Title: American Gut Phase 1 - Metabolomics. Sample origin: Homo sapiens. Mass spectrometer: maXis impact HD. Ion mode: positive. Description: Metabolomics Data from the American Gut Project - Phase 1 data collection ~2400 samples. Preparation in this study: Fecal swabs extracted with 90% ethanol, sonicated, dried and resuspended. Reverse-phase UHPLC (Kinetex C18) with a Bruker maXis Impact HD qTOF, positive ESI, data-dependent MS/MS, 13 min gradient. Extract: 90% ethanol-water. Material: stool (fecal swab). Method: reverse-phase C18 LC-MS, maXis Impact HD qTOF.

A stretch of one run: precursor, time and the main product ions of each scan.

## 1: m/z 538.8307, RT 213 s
(89.059 810)
(102.067 156)
(124.081 178)
(133.085 999)
(146.095 122)
(155.098 382)
(177.112 723)
(199.125 284)
(221.138 241)
(243.151 148)

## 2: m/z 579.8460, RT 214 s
(89.058 717)
(133.086 999)
(177.111 426)
(193.049 677)
(563.271 268)
(568.855 378)
(571.335 744)
(571.835 436)
(577.368 274)
(579.838 955)

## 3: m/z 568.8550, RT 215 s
(89.059 751)
(133.085 999)
(134.089 152)
(177.111 667)
(188.102 264)
(199.124 153)
(221.138 350)
(232.131 237)
(254.141 197)
(567.307 160)

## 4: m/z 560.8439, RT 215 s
(80.054 135)
(89.059 921)
(102.067 143)
(124.081 229)
(133.085 999)
(155.099 372)
(177.113 755)
(199.125 271)
(221.139 280)
(243.153 144)

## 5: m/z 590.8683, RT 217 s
(89.058 936)
(133.085 999)
(177.112 604)
(188.104 153)
(199.126 126)
(221.139 170)
(243.154 165)
(265.167 137)
(589.319 245)
(590.866 129)

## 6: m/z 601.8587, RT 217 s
(89.058 584)
(133.086 977)
(177.112 500)
(188.105 263)
(221.137 283)
(590.870 299)
(593.344 623)
(593.848 333)
(599.383 374)
(601.855 999)

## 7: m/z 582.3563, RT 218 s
(87.045 93)
(89.059 828)
(124.080 168)
(133.086 999)
(155.103 94)
(177.113 587)
(199.126 263)
(221.139 326)
(243.151 158)
(265.164 155)

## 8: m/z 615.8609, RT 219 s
(89.059 781)
(133.086 999)
(144.079 127)
(155.098 155)
(166.090 117)
(177.111 340)
(188.104 155)
(210.117 120)
(221.138 211)
(243.154 133)

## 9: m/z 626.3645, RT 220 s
(89.059 188)
(133.086 375)
(177.112 157)
(199.126 77)
(221.138 85)
(622.031 85)
(623.032 999)
(623.874 88)
(624.033 254)
(624.371 99)

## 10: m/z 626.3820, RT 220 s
(89.059 339)
(133.085 423)
(155.101 88)
(177.111 346)
(199.125 132)
(221.139 164)
(265.164 101)
(623.032 999)
(623.874 80)
(624.034 309)

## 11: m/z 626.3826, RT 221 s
(89.059 90)
(133.085 144)
(177.114 102)
(221.138 77)
(243.151 41)
(245.936 41)
(541.011 53)
(622.023 54)
(623.031 999)
(624.035 285)

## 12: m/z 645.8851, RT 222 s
(89.059 759)
(133.085 999)
(177.114 535)
(221.143 268)
(265.167 228)
(634.899 184)
(637.868 175)
(643.912 226)
(644.006 169)
(645.884 454)

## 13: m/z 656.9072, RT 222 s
(89.058 942)
(133.086 999)
(144.076 212)
(155.101 111)
(166.091 138)
(175.095 160)
(177.111 574)
(221.139 140)
(655.350 275)
(656.909 218)

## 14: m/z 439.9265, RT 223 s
(80.054 185)
(89.058 742)
(102.068 180)
(124.081 560)
(133.086 999)
(144.078 246)
(155.098 370)
(177.112 682)
(199.127 326)
(221.139 294)

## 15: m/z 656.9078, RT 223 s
(89.059 679)
(103.041 157)
(124.080 178)
(133.085 999)
(134.087 127)
(155.103 164)
(177.109 322)
(199.128 120)
(655.355 153)
(656.906 168)

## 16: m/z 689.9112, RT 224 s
(89.060 939)
(133.086 848)
(177.110 327)
(678.932 285)
(679.925 174)
(681.382 207)
(681.904 356)
(687.439 836)
(687.937 339)
(689.907 999)

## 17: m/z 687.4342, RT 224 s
(89.059 999)
(133.086 503)
(144.077 185)
(177.113 345)
(188.111 145)
(353.211 149)
(678.912 147)
(679.418 215)
(681.390 223)
(687.429 591)

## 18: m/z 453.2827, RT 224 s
(80.053 92)
(89.059 999)
(124.078 136)
(133.085 996)
(134.089 94)
(144.077 208)
(155.100 263)
(166.089 161)
(175.098 122)
(177.111 737)

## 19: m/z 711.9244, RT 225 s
(89.059 332)
(133.085 618)
(177.115 266)
(193.050 218)
(700.941 278)
(703.414 295)
(703.916 187)
(709.447 485)
(709.947 390)
(711.926 999)

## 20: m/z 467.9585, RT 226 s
(89.059 666)
(102.067 230)
(124.082 412)
(133.085 999)
(155.101 226)
(166.091 224)
(177.112 385)
(188.105 168)
(215.128 242)
(221.138 218)

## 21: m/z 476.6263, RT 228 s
(89.058 582)
(102.068 167)
(124.081 270)
(133.085 999)
(146.094 103)
(155.100 337)
(177.111 366)
(199.125 117)
(243.150 154)
(283.120 83)

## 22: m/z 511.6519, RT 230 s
(89.059 544)
(102.067 416)
(133.085 872)
(155.099 369)
(166.090 331)
(168.107 186)
(177.112 999)
(199.127 211)
(210.114 222)
(221.139 335)

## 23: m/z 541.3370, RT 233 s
(80.054 265)
(89.059 972)
(124.081 329)
(133.085 905)
(144.075 338)
(155.099 509)
(166.093 306)
(177.111 999)
(188.104 488)
(221.137 413)

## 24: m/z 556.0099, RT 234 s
(89.059 650)
(102.068 188)
(124.081 232)
(133.085 999)
(146.094 147)
(166.089 216)
(177.111 436)
(199.124 219)
(221.138 309)
(243.153 148)

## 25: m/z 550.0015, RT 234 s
(80.054 201)
(89.059 740)
(102.067 239)
(124.078 253)
(133.084 999)
(146.094 255)
(177.112 759)
(199.126 221)
(221.138 248)
(265.165 215)

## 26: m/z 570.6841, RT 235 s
(87.045 205)
(89.058 499)
(102.066 182)
(124.078 177)
(133.084 999)
(146.095 249)
(177.113 435)
(221.140 293)
(243.154 197)
(265.161 173)

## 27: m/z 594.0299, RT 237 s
(89.058 999)
(102.067 220)
(124.082 291)
(133.087 964)
(155.104 222)
(177.112 398)
(199.126 231)
(221.139 220)
(246.979 180)
(592.381 138)

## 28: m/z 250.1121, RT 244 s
(134.047 179)
(135.042 48)
(167.029 48)
(182.050 999)
(183.051 127)
(194.048 72)
(250.112 928)

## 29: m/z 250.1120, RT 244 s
(117.089 44)
(121.064 43)
(134.046 80)
(167.026 102)
(182.050 789)
(183.051 153)
(194.046 109)
(195.049 43)
(210.152 49)
(250.110 999)

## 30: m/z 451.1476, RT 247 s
(254.080 236)
(282.109 168)
(283.118 931)
(284.124 336)
(299.114 274)
(311.151 943)
(312.156 210)
(393.122 123)
(448.299 202)
(451.148 999)

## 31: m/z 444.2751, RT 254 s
(161.132 252)
(193.052 417)
(271.203 388)
(323.237 249)
(369.239 453)
(426.302 834)
(427.299 275)
(428.314 466)
(429.306 453)
(444.281 999)

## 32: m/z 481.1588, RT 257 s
(89.053 85)
(99.079 65)
(154.937 65)
(183.977 85)
(199.136 65)
(237.161 65)
(385.280 82)
(478.020 72)
(478.320 104)
(481.158 999)

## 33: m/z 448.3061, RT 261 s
(137.092 131)
(197.134 131)
(225.164 126)
(271.205 105)
(319.238 134)
(355.264 333)
(373.276 225)
(412.282 175)
(429.297 143)
(448.309 999)

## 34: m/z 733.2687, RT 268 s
(89.060 155)
(128.062 121)
(164.985 138)
(199.123 219)
(215.030 121)
(377.144 168)
(379.204 135)
(622.024 235)
(710.053 138)
(733.276 999)

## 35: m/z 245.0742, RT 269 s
(114.061 98)
(144.046 999)
(145.044 98)
(156.178 133)
(184.170 588)
(189.097 115)
(218.219 148)
(226.217 979)
(227.213 112)
(245.074 370)

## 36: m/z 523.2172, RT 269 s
(117.074 216)
(161.058 126)
(165.121 129)
(177.115 212)
(268.193 169)
(269.196 166)
(466.263 153)
(471.327 156)
(521.642 173)
(523.214 999)

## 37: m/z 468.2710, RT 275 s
(83.086 96)
(149.134 88)
(165.093 161)
(207.109 99)
(265.155 86)
(289.144 159)
(393.245 133)
(395.342 107)
(407.209 104)
(468.276 999)

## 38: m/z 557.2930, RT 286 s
(117.087 144)
(131.062 120)
(175.131 98)
(216.133 90)
(471.247 71)
(519.246 71)
(541.392 115)
(555.240 107)
(555.315 153)
(557.292 999)

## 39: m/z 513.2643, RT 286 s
(141.090 91)
(149.131 113)
(443.214 163)
(461.224 999)
(462.238 186)
(463.218 80)
(465.218 110)
(489.219 219)
(510.303 88)
(513.268 517)

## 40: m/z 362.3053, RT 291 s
(165.132 80)
(166.122 94)
(180.147 149)
(216.178 77)
(241.144 86)
(263.118 77)
(304.238 74)
(327.161 106)
(344.269 97)
(362.309 999)

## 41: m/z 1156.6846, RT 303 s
(212.167 276)
(338.213 216)
(443.250 291)
(488.261 207)
(538.338 207)
(556.337 193)
(601.348 153)
(859.488 173)
(946.530 179)
(1156.682 999)

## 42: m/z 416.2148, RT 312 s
(119.085 999)
(120.089 109)
(135.080 125)
(416.211 47)

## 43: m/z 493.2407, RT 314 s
(175.149 203)
(185.096 115)
(235.171 131)
(313.177 106)
(381.075 168)
(433.222 189)
(434.216 99)
(436.199 92)
(445.158 92)
(493.245 999)

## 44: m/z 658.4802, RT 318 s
(115.071 274)
(117.090 820)
(118.095 221)
(175.135 999)
(233.172 693)
(291.222 338)
(351.220 152)
(407.303 139)
(655.290 176)
(655.323 184)

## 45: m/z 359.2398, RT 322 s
(171.099 40)
(186.111 33)
(203.175 43)
(215.177 34)
(239.193 49)
(323.245 52)
(333.261 38)
(357.150 600)
(357.273 66)
(359.242 999)

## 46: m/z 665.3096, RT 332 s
(154.082 134)
(241.190 159)
(305.174 134)
(339.295 190)
(357.144 275)
(426.227 131)
(546.277 144)
(605.289 297)
(662.403 128)
(665.319 999)

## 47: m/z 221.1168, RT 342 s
(91.050 73)
(121.101 68)
(125.061 70)
(132.056 70)
(133.106 90)
(137.061 75)
(149.139 65)
(165.053 113)
(175.152 78)
(221.119 999)

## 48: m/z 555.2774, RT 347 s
(89.058 168)
(133.087 187)
(255.164 187)
(412.317 159)
(472.354 133)
(492.278 140)
(495.252 138)
(552.294 129)
(553.297 133)
(555.275 999)

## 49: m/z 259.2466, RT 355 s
(114.095 44)
(212.234 125)
(230.248 999)
(231.250 148)
(232.257 45)
(240.230 235)
(241.236 115)
(259.244 169)

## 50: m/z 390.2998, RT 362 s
(133.101 84)
(135.117 100)
(149.132 112)
(235.173 56)
(273.023 64)
(278.089 56)
(336.273 66)
(344.288 58)
(355.288 74)
(390.304 999)

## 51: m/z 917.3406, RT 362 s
(149.024 126)
(193.051 144)
(385.094 114)
(577.134 999)
(578.136 233)
(579.134 61)

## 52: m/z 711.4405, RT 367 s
(89.060 588)
(133.085 972)
(177.114 414)
(221.139 402)
(247.206 287)
(291.231 320)
(709.347 940)
(709.453 726)
(709.786 697)
(711.437 999)

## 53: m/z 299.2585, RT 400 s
(81.068 144)
(83.086 104)
(97.101 108)
(141.127 339)
(240.234 148)
(245.225 112)
(253.253 385)
(263.235 150)
(281.247 339)
(299.260 999)

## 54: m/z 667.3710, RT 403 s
(487.302 77)
(545.334 50)
(547.321 139)
(548.334 52)
(607.344 159)
(608.354 74)
(664.462 113)
(665.389 216)
(665.473 81)
(667.368 999)

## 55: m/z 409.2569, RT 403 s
(80.948 55)
(149.133 53)
(233.151 62)
(295.156 52)
(349.238 102)
(363.302 57)
(392.302 55)
(407.232 55)
(407.272 60)
(409.259 999)

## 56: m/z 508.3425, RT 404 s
(85.102 297)
(89.059 813)
(133.085 611)
(144.078 419)
(155.094 203)
(177.110 999)
(254.138 209)
(387.251 267)
(505.315 402)
(506.316 267)

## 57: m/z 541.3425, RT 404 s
(89.058 150)
(133.082 102)
(144.075 60)
(177.113 107)
(276.157 55)
(530.358 146)
(530.861 81)
(538.867 122)
(539.375 151)
(541.349 999)

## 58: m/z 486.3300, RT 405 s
(89.059 999)
(133.086 582)
(144.078 307)
(155.103 230)
(166.093 318)
(177.113 491)
(221.138 325)
(243.146 290)
(333.189 240)
(384.240 251)

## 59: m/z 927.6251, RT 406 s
(89.059 43)
(133.087 37)
(685.391 36)
(865.449 35)
(923.504 61)
(923.668 105)
(924.512 75)
(924.670 67)
(925.480 439)
(927.624 999)

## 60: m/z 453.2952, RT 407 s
(89.058 136)
(133.085 201)
(155.098 37)
(166.090 54)
(177.112 108)
(210.116 33)
(221.135 62)
(351.199 76)
(442.306 48)
(453.294 999)

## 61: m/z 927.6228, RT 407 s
(685.390 77)
(745.414 84)
(805.439 37)
(865.454 73)
(866.457 48)
(923.505 49)
(923.682 99)
(924.494 60)
(925.478 433)
(927.621 999)

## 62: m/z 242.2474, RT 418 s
(77.891 23)
(85.100 63)
(92.974 22)
(113.129 22)
(123.115 22)
(139.109 22)
(158.159 24)
(206.199 22)
(222.820 20)
(242.249 999)

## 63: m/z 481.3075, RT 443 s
(133.084 122)
(144.079 112)
(177.115 136)
(194.120 192)
(206.121 334)
(283.263 380)
(373.718 162)
(421.248 156)
(479.332 186)
(481.308 999)

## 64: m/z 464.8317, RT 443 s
(85.103 682)
(89.058 824)
(133.088 674)
(155.096 602)
(166.094 999)
(177.108 721)
(188.102 491)
(210.116 476)
(456.323 555)
(456.832 738)

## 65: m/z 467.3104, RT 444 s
(89.058 88)
(117.089 38)
(133.086 122)
(177.113 65)
(210.117 40)
(221.134 32)
(351.206 31)
(351.699 32)
(456.823 48)
(467.309 999)

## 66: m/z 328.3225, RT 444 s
(83.087 83)
(258.070 89)
(282.224 95)
(283.269 81)
(286.305 119)
(287.325 110)
(310.267 78)
(311.314 72)
(312.323 81)
(328.324 999)

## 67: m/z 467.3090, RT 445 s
(85.100 143)
(89.060 187)
(99.079 182)
(133.085 128)
(165.096 106)
(175.148 101)
(188.069 128)
(428.361 108)
(457.910 98)
(467.308 999)

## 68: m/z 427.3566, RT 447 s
(83.083 74)
(159.123 80)
(165.092 638)
(166.092 123)
(231.128 88)
(273.204 72)
(371.768 72)
(399.315 78)
(425.287 515)
(427.351 999)

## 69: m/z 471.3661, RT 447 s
(117.091 100)
(124.119 100)
(177.112 118)
(188.059 89)
(235.241 92)
(271.227 95)
(319.150 89)
(341.144 118)
(468.403 103)
(471.361 999)

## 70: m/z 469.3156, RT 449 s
(146.060 69)
(160.099 63)
(188.068 131)
(189.077 71)
(205.104 89)
(407.346 49)
(428.362 49)
(466.365 79)
(467.292 65)
(469.316 999)

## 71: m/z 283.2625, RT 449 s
(97.105 82)
(113.100 55)
(114.091 71)
(153.817 94)
(162.023 62)
(190.880 62)
(221.149 55)
(242.282 89)
(265.262 71)
(283.265 999)

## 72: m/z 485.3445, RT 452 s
(194.119 36)
(206.120 25)
(264.269 31)
(282.274 23)
(426.321 53)
(427.324 26)
(428.315 31)
(482.398 280)
(483.401 118)
(485.344 999)

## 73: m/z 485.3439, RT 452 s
(87.083 15)
(194.114 17)
(264.262 16)
(426.325 34)
(427.318 24)
(482.098 16)
(482.401 162)
(482.459 16)
(483.404 125)
(485.346 999)

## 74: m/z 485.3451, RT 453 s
(181.146 16)
(194.115 12)
(220.132 15)
(365.438 13)
(386.384 12)
(426.319 16)
(427.341 18)
(482.402 167)
(483.405 134)
(485.346 999)

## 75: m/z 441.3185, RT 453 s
(90.063 18)
(109.100 32)
(133.099 20)
(149.096 18)
(165.093 28)
(170.953 15)
(270.056 20)
(319.300 16)
(384.323 15)
(441.318 999)

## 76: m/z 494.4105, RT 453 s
(89.061 81)
(133.084 101)
(157.123 46)
(283.177 136)
(283.264 999)
(284.264 136)
(477.369 78)

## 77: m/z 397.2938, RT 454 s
(133.105 51)
(137.056 51)
(142.124 41)
(157.105 115)
(165.168 52)
(266.179 41)
(299.165 41)
(313.211 47)
(346.157 41)
(397.295 999)

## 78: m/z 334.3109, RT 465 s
(81.033 50)
(91.052 62)
(95.085 47)
(131.083 67)
(195.122 70)
(240.268 147)
(319.337 50)
(332.055 57)
(332.332 999)
(334.314 673)

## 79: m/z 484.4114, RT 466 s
(155.103 60)
(194.114 128)
(206.120 73)
(208.137 76)
(337.114 71)
(438.405 69)
(473.091 62)
(482.342 60)
(482.398 999)
(484.416 796)

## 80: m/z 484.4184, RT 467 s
(95.081 62)
(175.133 105)
(194.119 80)
(206.117 76)
(208.134 94)
(220.131 98)
(481.345 92)
(482.352 98)
(482.402 999)
(484.417 821)

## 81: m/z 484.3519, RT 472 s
(85.102 77)
(115.113 111)
(141.086 136)
(173.159 115)
(194.117 169)
(208.130 153)
(209.140 163)
(464.290 79)
(482.404 999)
(484.346 75)

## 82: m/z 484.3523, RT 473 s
(87.043 128)
(99.079 82)
(110.038 85)
(194.117 92)
(265.072 102)
(272.194 97)
(289.165 174)
(333.181 125)
(394.376 92)
(482.397 999)

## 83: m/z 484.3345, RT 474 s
(81.068 74)
(89.057 104)
(150.125 77)
(157.098 65)
(173.154 119)
(206.119 69)
(214.157 102)
(311.297 547)
(312.292 84)
(482.401 999)

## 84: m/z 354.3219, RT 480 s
(77.003 115)
(147.081 254)
(310.309 137)
(313.291 175)
(314.276 120)
(331.306 999)
(332.308 319)
(333.307 158)
(349.315 122)
(354.317 834)

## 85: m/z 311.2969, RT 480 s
(111.062 58)
(151.078 81)
(267.137 37)
(276.210 77)
(284.045 72)
(295.219 60)
(309.158 72)
(311.294 999)

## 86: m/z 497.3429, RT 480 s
(86.059 29)
(87.042 28)
(177.111 38)
(189.162 27)
(194.118 30)
(210.153 42)
(254.183 28)
(494.583 31)
(495.415 34)
(497.347 999)

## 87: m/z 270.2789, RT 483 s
(85.101 71)
(109.105 98)
(147.068 56)
(252.274 45)
(270.281 999)

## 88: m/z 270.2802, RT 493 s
(83.084 75)
(99.117 46)
(111.119 51)
(204.990 58)
(248.927 65)
(270.281 999)

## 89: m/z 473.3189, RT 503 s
(173.036 159)
(233.178 159)
(249.066 411)
(267.177 168)
(305.129 252)
(361.196 817)
(417.264 358)
(418.260 195)
(471.327 252)
(473.322 999)

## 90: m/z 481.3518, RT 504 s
(162.134 299)
(168.183 191)
(196.128 168)
(293.199 215)
(310.316 191)
(313.286 221)
(386.383 293)
(387.393 227)
(479.202 174)
(481.358 999)

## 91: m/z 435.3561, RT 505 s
(85.099 48)
(98.984 999)
(116.996 104)
(189.096 42)
(191.105 158)
(192.107 89)
(198.005 49)
(433.356 66)

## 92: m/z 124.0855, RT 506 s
(83.057 34)
(107.060 32)
(124.087 999)

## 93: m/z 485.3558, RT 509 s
(196.133 255)
(206.116 186)
(208.135 227)
(239.231 241)
(265.065 220)
(281.240 200)
(290.251 207)
(482.392 999)
(483.350 406)
(483.403 338)

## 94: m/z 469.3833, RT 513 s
(115.052 58)
(174.105 49)
(175.147 117)
(177.129 58)
(198.937 56)
(200.828 70)
(267.169 60)
(290.100 58)
(467.321 51)
(469.388 999)

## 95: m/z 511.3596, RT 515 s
(87.043 84)
(108.086 108)
(117.091 99)
(142.028 61)
(175.135 163)
(256.263 67)
(291.209 61)
(311.081 64)
(508.411 130)
(511.362 999)

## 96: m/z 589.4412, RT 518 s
(87.044 100)
(115.074 113)
(115.110 514)
(117.090 999)
(118.094 100)
(173.156 369)
(175.132 389)
(233.174 302)
(310.313 133)
(339.326 161)

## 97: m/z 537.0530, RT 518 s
(81.033 223)
(99.079 192)
(117.090 999)
(175.135 717)
(186.124 279)
(215.147 341)
(233.176 446)
(282.282 282)
(339.327 282)
(340.326 223)

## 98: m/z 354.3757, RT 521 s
(121.107 101)
(129.088 84)
(136.118 104)
(149.098 91)
(172.168 101)
(226.109 91)
(284.296 266)
(337.266 101)
(338.340 138)
(354.372 999)

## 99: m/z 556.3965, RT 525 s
(101.096 167)
(115.073 204)
(117.090 999)
(137.128 180)
(175.131 316)
(186.121 418)
(215.163 163)
(233.173 340)
(255.167 170)
(360.733 170)

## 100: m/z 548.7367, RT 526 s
(117.091 577)
(118.095 145)
(137.106 109)
(146.113 186)
(157.121 112)
(175.131 999)
(233.176 293)
(291.215 139)
(309.229 110)
(545.361 83)
